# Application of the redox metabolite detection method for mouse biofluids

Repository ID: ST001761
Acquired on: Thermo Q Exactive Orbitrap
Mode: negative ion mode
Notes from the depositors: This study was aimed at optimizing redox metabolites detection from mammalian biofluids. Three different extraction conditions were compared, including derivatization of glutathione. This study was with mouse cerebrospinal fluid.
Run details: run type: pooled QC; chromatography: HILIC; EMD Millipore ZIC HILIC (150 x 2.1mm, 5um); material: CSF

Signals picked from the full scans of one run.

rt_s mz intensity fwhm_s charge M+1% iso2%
11 220.147 4.0e4 9 - - -
12 221.182 3.4e4 6 - - -
14 116.928 6.0e5 20 - - -
15 213.015 3.4e4 11 - - -
20 115.076 3.7e5 9 - - -
24 96.977 8.6e4 6 - - -
27 115.076 3.7e5 15 - - -
27 169.087 4.4e4 86 - - -
36 123.902 5.0e4 11 - - -
36 244.906 4.3e4 18 - - -
36 232.925 3.6e4 14 - - -
39 117.019 1.8e5 71 - - -
39 360.888 5.3e4 35 - - -
41 129.092 1.7e5 63 - - -
47 241.145 3.6e4 5 - - -
48 135.030 2.2e5 158 - - -
56 115.076 3.5e5 20 - - -
64 114.936 5.3e4 8 - - -
74 96.977 9.7e4 12 - - -
74 162.960 7.9e4 21 - - -
74 220.147 4.4e4 7 - - -
82 134.047 4.9e4 63 - - -
85 394.965 6.9e4 3 - - -
89 334.896 4.1e4 47 - - -
91 162.960 8.1e4 24 - - -
101 146.966 5.1e4 32 - - -
104 115.076 3.6e5 11 - - -
106 220.936 6.3e4 17 - - -
109 435.958 8.5e4 9 - - -
110 266.151 8.1e4 18 - - -
112 643.953 3.8e4 5 - - -
112 522.910 4.4e4 15 - - -
112 298.925 4.2e4 5 - - -
112 671.984 4.1e4 6 - - -
113 267.143 3.7e4 10 - - -
113 422.967 8.9e4 9 - - -
113 378.981 7.2e4 9 - - -
113 507.975 5.9e4 9 1 41 -
113 265.029 5.5e4 8 - - -
113 854.971 5.4e4 8 1 45 -
113 350.017 5.2e4 8 - - -
113 689.155 5.0e4 7 1 43 -
113 798.252 4.9e4 9 1 46 -
113 394.007 4.9e4 9 - - -
113 224.002 4.5e4 11 - - -
113 305.019 4.2e4 9 - - -
113 422.958 3.7e4 11 - - -
115 416.947 1.9e5 12 1 17 9
115 280.952 9.2e4 5 - - -
115 347.035 6.0e5 8 1 15 4
115 847.006 5.5e5 8 1 41 27
115 454.968 4.2e5 9 1 17 8
115 275.008 3.3e5 8 1 14 8
115 169.992 3.0e5 12 - - -
115 152.989 2.9e5 12 - - -
115 440.953 1.9e5 10 1 19 15
115 332.006 1.9e5 9 - - -
115 506.979 1.7e5 11 - - -
115 391.025 1.7e5 8 1 18 32
115 349.009 1.6e5 8 - - -
115 485.992 1.6e5 9 1 26 -
115 274.001 1.3e5 10 - - -
115 317.990 1.3e5 10 - - -
115 260.992 1.2e5 6 - - -
115 180.012 1.1e5 9 - - -
115 492.963 8.3e4 10 - - -
115 276.987 7.9e4 7 - - -
115 251.013 5.9e4 6 - - -
115 313.079 5.2e4 17 - - -
115 151.981 4.7e4 9 - - -
115 868.988 4.5e4 6 - - -
115 123.999 4.3e4 9 - - -
115 167.005 3.7e4 8 - - -
115 292.999 3.6e4 9 - - -
116 291.003 3.9e5 9 - - -
116 456.940 1.5e5 12 1 21 -
116 334.994 1.1e5 9 - - -
116 275.979 9.9e4 9 - - -
116 259.984 4.1e4 8 - - -
116 818.973 2.3e5 9 1 34 22
116 471.977 8.5e4 11 1 28 -
116 290.991 5.4e4 9 - - -
116 209.987 5.1e4 9 - - -
116 378.987 4.9e4 9 - - -
116 185.969 4.2e4 9 - - -
116 322.997 3.5e4 7 - - -
116 377.009 3.3e4 9 - - -
118 456.973 1.2e5 10 - - -
118 239.060 2.0e5 21 - - -
118 292.006 6.4e4 8 - - -
118 374.073 6.3e4 8 - - -
118 168.989 3.5e4 8 - - -
119 349.977 9.4e4 9 - - -
119 236.096 5.2e4 8 - - -
119 458.969 4.9e4 10 - - -
119 332.975 3.8e4 10 - - -
121 547.963 5.9e5 9 1 29 40
121 493.958 3.9e4 10 - - -
121 220.936 4.9e4 24 - - -
121 269.139 3.8e4 10 - - -
122 394.966 5.4e4 4 - - -
122 437.241 4.3e4 11 1 18 -
122 350.985 3.5e4 6 - - -
124 230.997 3.6e4 9 - - -
124 185.155 1.8e5 12 - - -
127 115.076 3.8e5 35 - - -
127 93.019 3.4e4 12 - - -
128 206.950 7.1e4 24 - - -
128 320.896 6.0e4 21 - - -
128 294.904 3.9e4 19 - - -
130 313.056 3.7e4 10 - - -
130 149.010 1.0e5 12 - - -
130 315.036 8.1e4 10 1 22 -
130 166.040 8.1e4 16 - - -
130 162.960 7.5e4 24 - - -
130 146.966 5.5e4 19 - - -
130 285.025 5.0e4 7 - - -
131 394.965 4.6e4 5 - - -
131 138.020 1.2e5 68 - - -
131 154.947 4.3e4 33 - - -
131 116.934 3.4e4 33 - - -
133 298.914 5.2e4 24 - - -
133 346.051 3.5e4 11 - - -
133 244.906 3.5e4 25 - - -
133 360.888 3.4e4 22 - - -
134 242.176 4.1e5 7 1 15 -
134 197.996 6.6e4 9 - - -
134 204.913 5.4e4 25 - - -
136 347.062 1.5e5 10 - - -
136 185.987 7.4e4 13 - - -
136 393.981 4.3e4 8 - - -
136 93.019 3.9e4 6 - - -
136 207.058 3.6e4 10 - - -
137 228.932 1.1e5 23 - - -
137 129.092 4.8e5 12 1 8 -
137 156.006 4.0e4 9 - - -
139 225.008 3.6e4 6 - - -
139 394.965 3.5e4 5 - - -
139 259.046 6.0e4 9 - - -
139 295.898 4.8e4 3 - - -
140 228.015 2.6e5 8 1 8 -
140 215.020 6.0e5 9 1 9 -
140 228.160 6.0e4 6 - - -
140 226.181 4.3e4 24 - - -
142 147.020 2.8e5 6 - - -
142 307.960 1.2e5 8 1 9 -
142 228.051 1.0e5 9 - - -
142 170.028 6.6e4 17 - - -
142 185.028 4.4e4 8 - - -
142 547.953 3.7e4 8 - - -
143 324.949 4.4e4 6 - - -
143 207.012 2.7e5 9 1 9 -
143 216.051 9.0e4 9 - - -
143 214.036 8.2e4 9 - - -
143 212.020 5.9e4 11 - - -
143 133.994 5.2e4 6 - - -
143 369.953 4.2e4 11 - - -
143 415.949 4.0e4 6 - - -
145 129.056 3.8e5 6 - - -
145 179.000 8.4e4 6 - - -
145 156.030 5.4e4 11 - - -
145 525.963 4.7e4 5 - - -
145 341.967 4.0e4 4 - - -
145 123.009 4.0e4 12 - - -
146 413.954 2.6e5 8 1 16 -
146 301.974 8.0e4 5 - - -
146 537.963 7.0e4 6 1 38 -
146 336.996 6.5e4 6 - - -
146 398.004 3.7e4 6 - - -
146 632.972 3.4e4 18 - - -
146 279.992 6.4e5 6 1 13 -
146 277.029 5.0e5 6 1 11 5
146 560.993 4.6e5 3 1 23 5
146 150.990 4.0e5 21 - - -
146 351.003 2.9e5 6 1 26 21
146 141.983 2.9e5 6 - - -
146 424.991 2.2e5 6 1 22 8
146 235.492 2.1e5 8 2 18 -
146 303.036 2.0e5 5 1 13 -
146 176.035 1.3e5 6 - - -
146 309.101 1.3e5 3 - - -
146 428.002 1.2e5 6 1 22 -
146 157.087 1.2e5 87 - - -
146 471.992 1.2e5 6 1 27 -
146 126.996 1.2e5 6 - - -
146 244.497 9.7e4 5 - - -
146 197.012 9.3e4 6 - - -
146 143.980 8.5e4 6 - - -
146 394.993 8.3e4 6 - - -
146 241.035 8.2e4 5 - - -
146 110.991 8.0e4 8 - - -
146 213.497 7.5e4 6 - - -
146 178.010 7.3e4 8 - - -
146 186.041 5.1e4 6 - - -
146 342.988 5.0e4 5 - - -
146 646.987 4.9e4 17 - - -
146 187.025 4.7e4 11 - - -
146 133.012 4.3e4 6 - - -
146 293.051 4.1e4 6 - - -
146 226.036 4.1e4 5 - - -
